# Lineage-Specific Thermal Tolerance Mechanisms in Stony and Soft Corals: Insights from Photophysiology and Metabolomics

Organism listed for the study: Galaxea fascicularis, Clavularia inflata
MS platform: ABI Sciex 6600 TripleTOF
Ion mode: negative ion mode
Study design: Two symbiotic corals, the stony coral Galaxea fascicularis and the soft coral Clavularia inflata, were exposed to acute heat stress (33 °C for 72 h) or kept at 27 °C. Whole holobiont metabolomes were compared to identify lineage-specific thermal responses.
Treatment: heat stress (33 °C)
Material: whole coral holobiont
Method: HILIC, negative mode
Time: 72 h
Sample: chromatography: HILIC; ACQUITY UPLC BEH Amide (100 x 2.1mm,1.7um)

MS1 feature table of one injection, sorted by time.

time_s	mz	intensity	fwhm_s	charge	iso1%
24	359.087	2.8e4	3	-	-
24	506.165	2.7e4	4	1	32
24	223.070	2.4e4	3	-	-
24	280.080	2.4e4	3	-	-
24	504.158	2.0e4	3	-	-
24	251.065	2.0e4	3	-	-
24	611.394	1.9e4	2	-	-
24	773.590	1.9e4	3	-	-
24	349.102	1.9e4	7	-	-
24	316.091	1.7e4	4	-	-
24	545.180	1.7e4	4	-	-
24	472.166	1.6e4	4	-	-
24	292.081	1.4e4	3	-	-
24	260.127	1.4e4	2	-	-
24	527.172	1.4e4	3	-	-
24	492.153	1.3e4	3	-	-
24	631.215	1.3e4	4	-	-
24	402.127	1.3e4	4	-	-
24	494.970	1.2e4	3	-	-
24	460.130	1.1e4	4	-	-
24	470.153	1.1e4	4	-	-
24	615.193	1.0e4	3	-	-
24	333.106	1.0e4	4	-	-
24	350.079	8.3e3	3	-	-
24	500.169	7.8e3	3	-	-
24	581.185	7.4e3	3	-	-
24	513.164	7.1e3	3	-	-
24	281.112	6.0e3	4	-	-
24	458.150	5.6e3	3	-	-
24	180.066	5.2e3	4	-	-
24	610.199	4.6e3	3	-	-
25	218.117	3.0e4	4	-	-
25	136.003	2.4e4	4	-	-
25	346.103	1.6e4	4	-	-
25	446.149	1.5e4	4	-	-
25	318.062	1.4e4	7	-	-
25	322.212	7.2e3	3	-	-
25	298.001	3.2e4	4	-	-
25	263.130	2.0e4	4	-	-
25	419.242	1.9e4	3	-	-
